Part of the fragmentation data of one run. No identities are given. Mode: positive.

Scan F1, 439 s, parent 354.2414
105.073 6
113.082 9
131.076 5
145.888 6
147.126 5
177.095 6
183.176 6
187.148 16
188.156 5
189.099 6
197.129 6
215.144 28
233.154 59
234.157 26
257.240 7
268.186 5
277.139 6
279.163 5
288.928 10
298.683 6
299.233 6
307.265 5
309.249 6
311.226 7
313.182 9
314.976 5
315.689 6
316.224 8
318.165 6
319.263 7
324.253 6
326.248 7
339.737 7
341.220 7
352.213 8
354.242 100

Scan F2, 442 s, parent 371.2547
109.101 2
123.115 2
133.102 2
135.117 6
145.103 2
147.118 5
149.132 4
159.119 2
161.135 9
164.151 2
172.121 1
175.146 3
176.151 3
180.180 2
187.145 2
193.193 3
215.182 5
218.196 2
219.210 2
229.197 3
233.224 3
243.209 2
247.179 1
259.241 4
260.245 1
287.271 2
324.324 2
329.242 2
336.320 1
353.244 2
368.256 2
368.424 7
369.245 6
369.351 35
369.429 4
371.256 100

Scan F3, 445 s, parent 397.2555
107.091 4
111.041 3
133.003 3
145.103 4
147.118 3
163.143 3
173.125 3
174.131 3
199.080 4
213.107 3
215.094 3
216.106 3
220.135 4
231.076 4
251.026 3
252.181 3
268.029 3
283.193 3
292.786 4
319.226 3
320.234 3
329.244 3
336.231 5
341.234 3
345.204 3
355.226 7
356.253 8
358.160 3
360.268 3
362.265 3
367.250 4
374.270 7
377.162 3
380.276 4
395.249 8
397.253 100

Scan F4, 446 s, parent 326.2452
95.086 6
146.111 7
185.033 9
187.109 5
189.011 6
215.183 6
234.004 5
234.132 9
266.906 5
267.263 6
285.277 21
286.304 4
287.233 8
287.311 7
292.201 8
301.215 6
303.287 5
316.170 5
324.204 4
326.244 100

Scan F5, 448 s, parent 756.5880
121.099 5
163.911 5
167.091 6
243.129 5
260.123 6
294.164 7
309.147 6
328.364 7
347.204 5
410.241 6
413.269 20
415.265 6
416.686 6
421.248 6
422.236 10
423.260 9
437.513 7
439.233 6
441.300 6
449.299 6
450.303 6
453.235 25
453.333 100
454.238 10
454.333 42
455.301 11
455.341 13
456.047 6
456.247 6
459.811 6
509.272 6
616.324 6
637.296 7
725.444 7
754.439 6
756.587 14

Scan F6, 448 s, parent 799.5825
135.000 7
161.131 7
226.948 13
271.174 9
343.178 7
344.251 8
348.165 7
361.406 8
362.935 7
366.264 7
369.235 7
371.303 7
391.253 8
391.303 7
413.265 13
437.217 8
453.235 27
453.281 8
453.329 100
454.334 21
454.412 8
455.246 7
455.323 9
455.356 7
456.292 9
465.319 7
471.326 7
477.323 7
485.246 7
494.559 13
495.593 7
500.264 7
501.314 7
544.161 9
751.408 7
796.020 10

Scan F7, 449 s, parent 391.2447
115.957 3
134.996 3
138.093 2
149.022 3
154.968 4
159.122 2
163.074 3
166.081 3
167.034 3
181.170 2
206.979 3
229.892 3
233.165 2
242.862 4
251.048 4
262.185 3
276.920 2
310.198 3
311.201 3
315.223 2
323.243 2
324.249 2
325.221 3
326.248 3
326.280 3
339.234 2
349.198 4
349.272 3
354.228 3
372.263 3
380.718 2
389.268 6
391.245 100

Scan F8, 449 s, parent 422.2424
135.111 5
149.022 7
154.965 5
158.100 5
158.971 6
179.097 7
185.012 6
199.145 6
206.167 7
215.146 5
216.089 6
220.938 4
273.145 6
275.151 5
288.909 5
295.195 5
307.861 6
309.156 4
311.157 5
331.219 6
343.156 7
343.222 5
350.776 7
358.205 8
363.152 5
378.667 6
384.302 6
386.267 5
387.206 5
390.282 5
397.199 6
402.260 5
419.210 4
419.282 6
419.351 5
422.242 100

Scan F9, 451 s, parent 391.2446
121.106 3
131.033 3
131.087 3
135.121 8
149.023 11
192.047 3
192.151 4
206.113 3
215.201 3
221.114 3
260.194 3
262.172 5
267.164 3
269.224 3
276.255 4
279.186 3
296.335 3
301.374 3
326.245 5
329.209 4
330.246 3
345.234 3
347.019 3
373.266 4
378.729 4
388.270 4
389.164 4
389.246 5
389.386 3
391.243 100

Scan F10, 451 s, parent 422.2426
108.080 3
109.102 4
122.095 3
123.105 3
149.022 5
154.102 3
156.095 3
173.088 3
185.006 3
201.090 3
239.152 3
246.223 5
267.157 4
274.189 4
302.256 3
309.158 4
311.159 6
319.181 3
329.209 3
341.176 4
357.208 3
357.234 4
358.661 5
368.251 4
376.220 3
383.028 4
383.249 3
384.271 4
389.108 4
392.246 4
404.306 3
413.783 4
419.248 5
419.285 4
420.283 4
422.241 100

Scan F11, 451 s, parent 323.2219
119.085 22
121.064 22
123.118 22
137.059 24
149.095 32
160.135 25
163.148 23
175.142 26
189.135 28
201.020 23
203.150 36
249.182 21
261.193 37
265.167 32
277.099 27
277.178 100
281.190 19
285.276 36
289.165 26
302.142 23
303.291 23
305.249 24
321.175 26
321.236 26
321.261 25

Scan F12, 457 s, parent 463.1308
149.045 22
166.097 5
167.058 7
169.059 5
191.004 6
207.034 52
208.034 23
209.029 16
222.092 5
223.063 100
224.064 17
225.045 61
226.047 6
227.037 6
248.995 7
265.019 19
266.999 17
267.997 10
281.052 63
282.051 20
283.043 13
284.045 6
285.013 14
297.082 47
298.081 11
299.064 50
300.066 14
301.067 8
304.315 5
341.026 5
355.069 43
356.069 14
371.100 31
372.099 15
373.078 7
429.086 5

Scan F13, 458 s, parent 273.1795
97.994 7
107.089 6
110.106 9
125.093 6
126.034 7
130.967 5
135.086 9
135.948 6
155.129 7
161.147 6
176.968 7
177.127 7
189.094 6
194.065 6
195.089 6
205.003 5
212.207 4
213.119 6
213.168 8
224.166 7
224.995 6
229.214 12
230.220 27
231.223 7
247.226 6
248.228 8
249.940 6
251.041 13
252.038 13
252.065 6
255.189 6
257.208 8
271.130 11
271.246 7
273.180 100

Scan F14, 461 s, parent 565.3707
173.085 8
173.132 8
175.091 10
179.065 14
191.069 10
203.105 9
252.934 8
261.182 9
273.182 15
274.190 8
279.177 8
295.185 10
303.187 12
312.224 9
313.857 10
315.216 9
358.089 10
362.937 9
375.287 15
376.217 12
422.249 11
429.270 9
439.347 9
445.254 8
463.261 12
475.296 9
505.199 9
507.240 9
510.005 10
547.338 9
549.423 9
562.295 12
562.568 19
563.330 15
563.567 11
565.369 100

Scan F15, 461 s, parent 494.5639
120.088 9
133.100 8
139.034 9
145.098 8
149.056 7
161.137 10
163.110 10
184.074 8
211.145 7
231.101 6
233.114 7
242.280 7
257.148 7
263.140 7
271.104 9
280.208 8
288.932 8
289.147 8
296.260 9
311.230 7
313.160 7
337.251 6
341.169 7
369.137 8
379.191 9
409.275 7
417.377 7
420.236 8
429.262 7
436.315 7
442.191 7
462.281 8
479.435 8
492.215 8
492.802 7
494.566 100

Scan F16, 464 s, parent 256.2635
119.084 6
135.116 4
141.095 5
157.114 7
200.960 4
248.147 6
251.872 5
256.263 100

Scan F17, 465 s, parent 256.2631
119.916 9
123.116 6
128.115 7
133.102 6
145.142 5
149.090 7
159.132 5
167.145 5
182.901 5
196.950 6
200.118 5
207.974 5
233.102 7
248.147 5
253.134 5
256.263 100

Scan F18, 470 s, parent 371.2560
95.089 1
121.106 1
123.118 2
135.115 1
141.125 1
147.117 3
148.122 1
149.132 2
161.131 2
162.136 1
163.154 1
175.146 2
176.149 1
181.003 1
193.195 1
201.166 1
215.178 1
216.181 1
243.210 1
247.244 1
257.224 1
260.242 1
261.261 1
271.248 1
287.275 1
288.281 1
327.229 2
328.236 3
329.239 1
357.275 1
368.420 4
369.239 5
369.286 2
369.352 12
369.425 1
371.256 100

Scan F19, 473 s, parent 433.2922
109.029 6
111.121 6
127.148 5
133.087 11
135.081 5
137.994 5
149.139 6
159.047 6
161.103 6
173.981 7
186.098 5
199.114 6
202.127 5
207.131 7
226.950 8
234.153 5
285.226 5
288.921 5
299.199 6
338.351 5
347.218 8
348.214 6
352.761 6
356.272 5
391.218 8
407.195 5
407.279 5
415.046 5
415.391 5
417.246 5
430.339 5
430.378 6
431.259 7
431.313 8
431.355 7
433.290 100

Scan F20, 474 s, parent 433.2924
123.078 9
137.019 6
149.026 9
161.033 7
189.020 7
199.058 8
210.036 7
219.130 8
226.958 10
246.235 10
253.190 7
259.126 7
293.182 7
299.194 7
308.145 14
312.295 8
315.275 8
316.145 8
347.206 10
354.141 6
357.312 6
360.279 8
362.924 6
367.186 8
369.102 7
369.244 7
399.327 14
413.289 7
415.227 6
415.281 9
417.340 7
430.313 7
430.380 12
431.251 6
431.318 7
433.293 100

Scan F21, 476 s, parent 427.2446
133.106 8
139.116 7
144.076 8
145.096 8
150.136 9
175.143 7
185.095 7
190.011 7
193.087 8
194.098 7
209.120 7
217.120 10
226.954 9
245.224 7
248.200 8
291.270 9
299.191 6
299.281 8
311.291 10
315.121 7
323.225 6
352.399 8
357.339 7
361.201 8
375.282 7
375.680 6
388.295 8
391.303 7
397.762 9
409.310 7
424.229 7
424.771 10
425.211 7
425.279 7
425.322 14
427.245 100

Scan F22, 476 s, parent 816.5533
128.990 7
134.022 10
159.117 7
199.151 7
226.951 7
235.129 7
268.099 7
293.179 8
333.966 7
349.220 7
369.251 7
371.252 10
372.255 8
379.217 7
385.153 8
385.293 7
387.253 8
428.354 7
437.287 7
447.284 7
453.308 11
465.311 8
466.521 7
469.300 10
470.306 7
482.191 7
497.317 7
508.351 7
534.010 8
540.306 11
542.318 12
544.336 10
562.371 7
656.562 7
814.531 34
816.551 100

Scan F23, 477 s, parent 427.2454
105.953 5
129.054 5
129.117 5
136.121 4
139.119 5
149.131 4
159.044 5
173.111 5
201.161 6
213.139 6
213.165 5
222.130 4
225.111 5
226.950 9
232.136 5
237.159 5
255.186 5
283.157 5
297.192 5
301.143 7
311.282 5
313.208 5
336.338 4
343.285 5
349.274 6
365.286 5
367.230 5
386.239 6
387.253 6
407.292 9
407.332 5
411.283 5
425.223 6
425.325 5
425.378 7
427.244 100

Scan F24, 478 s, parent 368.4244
119.084 24
133.101 33
135.117 27
142.091 15
147.116 40
150.137 17
151.115 19
159.127 17
161.133 46
162.136 15
164.148 14
175.148 27
176.151 15
179.142 14
179.178 26
189.163 17
207.208 14
210.908 19
211.880 16
215.183 26
221.022 15
223.092 16
229.195 17
234.243 16
235.239 16
243.209 30
243.262 17
259.242 17
273.249 17
306.139 17
324.318 20
325.213 41
326.220 14
331.230 16
350.269 26
368.422 100

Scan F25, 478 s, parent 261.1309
117.000 9
133.104 9
134.982 9
158.130 9
186.131 10
189.163 7
195.075 7
197.114 12
202.172 7
217.162 17
219.059 8
235.167 17
236.177 6
245.231 11
258.280 14
259.078 8
259.110 7
259.170 9
259.283 10
261.131 100

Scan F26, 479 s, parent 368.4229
93.068 24
95.088 19
95.932 16
105.071 18
109.098 17
121.093 14
125.131 17
135.116 15
147.118 37
149.133 45
150.141 15
161.131 44
162.128 14
163.149 14
166.163 15
175.150 28
176.155 16
187.148 21
201.163 15
203.177 15
215.174 29
219.213 17
247.082 15
257.224 26
259.244 18
287.275 20
308.207 20
309.179 14
309.214 15
321.121 15
322.764 17
324.342 14
325.212 23
348.271 14
361.167 20
368.425 100

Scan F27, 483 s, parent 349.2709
107.087 6
126.070 8
130.076 7
137.062 6
138.102 6
145.100 7
147.116 7
148.122 7
149.134 11
161.099 6
185.112 6
191.102 6
197.081 8
198.069 7
202.003 6
203.141 7
207.137 7
212.046 7
233.225 10
245.157 6
247.170 7
267.877 6
289.203 7
291.277 7
293.260 6
305.214 11
312.234 9
318.173 9
319.222 6
329.250 13
333.276 9
347.146 6
347.176 8
347.217 7
347.251 19
349.271 100

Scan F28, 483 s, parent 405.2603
136.089 12
149.022 7
221.170 6
225.046 6
233.099 7
294.946 8
299.189 5
304.259 6
317.215 6
323.241 10
331.263 5
351.202 9
365.172 7
374.779 6
402.247 7
403.249 4
403.287 7
405.260 100

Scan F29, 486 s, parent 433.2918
95.087 1
109.104 1
121.108 1
123.043 1
135.044 1
149.029 1
151.059 1
151.113 1
180.223 1
183.119 1
212.958 1
225.261 1
226.949 2
248.966 1
271.317 1
285.183 1
301.200 1
302.194 1
312.309 1
319.164 1
320.227 1
332.655 1
347.221 6
348.218 1
349.209 1
391.327 1
414.184 1
415.039 1
415.280 11
416.283 2
420.232 1
430.262 1
430.392 1
431.309 1
431.343 1
433.293 100

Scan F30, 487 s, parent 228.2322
100.931 4
105.935 3
107.091 5
117.938 5
118.943 4
124.120 4
128.948 4
145.930 4
157.043 5
158.961 3
165.119 4
165.974 4
166.110 4
171.117 4
173.077 4
178.985 3
182.960 3
184.996 4
186.956 13
192.985 4
210.221 5
211.209 6
225.762 4
226.148 4
228.231 100

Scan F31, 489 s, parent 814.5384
137.091 4
150.126 6
159.120 5
221.111 4
243.141 4
268.094 9
287.199 4
301.184 4
345.236 7
349.216 4
350.201 5
358.198 4
362.928 4
367.255 4
383.258 4
393.220 4
401.303 4
404.258 4
405.255 6
406.260 4
407.274 7
409.226 4
413.273 4
415.059 6
418.972 4
434.298 4
494.564 7
497.171 4
539.247 4
540.306 14
620.025 4
634.873 4
753.434 4
797.329 5
811.505 7
814.538 100

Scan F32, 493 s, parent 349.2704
121.062 7
133.104 9
139.147 11
147.114 8
149.109 10
151.147 7
161.131 8
181.124 8
182.119 7
192.143 7
218.959 7
235.096 10
235.235 6
261.176 5
267.167 9
275.181 7
279.915 7
297.226 9
299.199 7
300.843 9
309.216 47
310.229 10
327.224 10
328.232 7
331.258 10
347.125 14
347.261 5
349.271 100

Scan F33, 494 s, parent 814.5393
121.103 1
150.131 1
166.066 1
221.170 1
268.098 3
269.101 2
270.977 1
271.103 1
287.151 1
308.196 1
338.080 1
344.155 1
345.230 1
373.260 1
383.261 1
392.289 1
415.250 1
462.280 1
465.288 1
465.344 1
466.533 1
492.337 1
509.572 1
536.261 1
540.203 1
540.308 8
541.311 5
542.303 2
543.343 1
545.344 1
602.310 1
764.660 1
767.264 1
811.005 1
812.635 1
814.537 100

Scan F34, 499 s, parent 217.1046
112.122 5
141.089 6
141.957 6
145.106 6
151.150 7
159.085 6
164.075 8
185.117 6
192.121 7
215.093 7
215.124 10
217.104 100

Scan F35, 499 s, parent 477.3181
107.966 7
128.118 10
178.164 8
179.111 7
183.119 8
189.165 7
203.113 8
216.133 6
223.068 6
244.142 6
259.165 7
270.979 9
275.126 6
278.124 6
324.153 7
337.182 8
350.248 6
364.219 6
371.124 7
383.422 9
415.254 7
417.268 8
419.274 6
420.273 8
432.326 100
433.328 27
434.312 6
442.380 6
443.251 7
443.360 6
452.367 9
461.311 7
474.251 6
475.338 11
475.413 6
477.314 22

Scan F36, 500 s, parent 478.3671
140.977 2
151.042 3
164.075 2
216.924 2
221.082 2
232.152 2
260.920 2
280.135 2
281.913 2
285.879 2
301.226 2
333.222 2
336.185 2
338.231 2
348.236 2
349.268 2
363.217 2
385.224 2
404.335 2
413.172 2
415.270 2
420.297 3
424.058 2
432.326 49
433.327 21
434.158 2
434.332 4
437.289 2
439.326 2
444.282 2
454.451 2
460.260 2
467.769 2
475.336 2
476.305 3
478.367 100

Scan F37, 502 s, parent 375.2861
103.982 7
122.054 6
133.111 8
149.132 7
174.912 7
179.084 8
245.116 7
272.078 8
293.185 9
296.185 9
313.204 6
329.242 6
331.176 6
337.211 7
361.285 6
373.182 6
373.263 21
373.300 9
375.286 100

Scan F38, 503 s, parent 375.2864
121.099 7
133.102 5
151.074 4
184.060 5
193.079 5
224.882 5
233.181 4
233.983 5
259.178 5
260.882 4
263.162 5
272.882 5
273.136 5
276.285 4
283.256 4
293.233 4
300.895 5
303.693 6
309.214 4
311.918 5
314.662 5
319.210 5
325.203 4
332.020 5
335.160 5
341.183 5
351.112 4
353.368 5
357.276 5
359.321 5
364.347 7
373.051 4
373.132 4
373.191 4
373.269 13
375.286 100

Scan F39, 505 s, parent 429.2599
95.089 7
144.981 6
147.119 6
150.102 7
161.101 6
167.086 6
173.096 7
175.149 7
180.790 7
185.131 8
201.158 6
207.220 8
222.281 6
226.950 10
251.041 6
267.278 6
273.191 7
286.212 7
287.169 6
293.063 6
303.246 7
338.194 6
382.312 6
383.204 6
384.248 6
391.221 11
391.278 7
391.825 9
392.286 6
411.314 6
418.093 6
426.382 6
427.246 22
427.344 9
427.385 8
429.260 100

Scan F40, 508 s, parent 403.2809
91.056 8
109.064 6
113.129 7
129.068 5
143.023 6
143.085 6
147.996 5
149.021 6
149.134 6
153.126 7
165.093 6
171.142 13
173.132 5
200.003 6
228.161 5
233.181 6
243.213 6
255.231 7
268.770 6
284.189 7
308.242 7
325.074 6
327.155 7
327.226 5
336.889 6
346.241 9
359.664 7
367.259 6
381.313 6
400.227 6
400.295 5
400.336 6
401.207 7
401.237 6
401.299 10
403.283 100

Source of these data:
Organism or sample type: Cyanobacteria
Mass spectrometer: maXis
Preparation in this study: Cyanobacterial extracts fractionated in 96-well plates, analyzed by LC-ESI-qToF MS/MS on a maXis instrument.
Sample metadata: method: LC-ESI-qToF MS/MS, maXis
Study: Cyanobacteria
Accession: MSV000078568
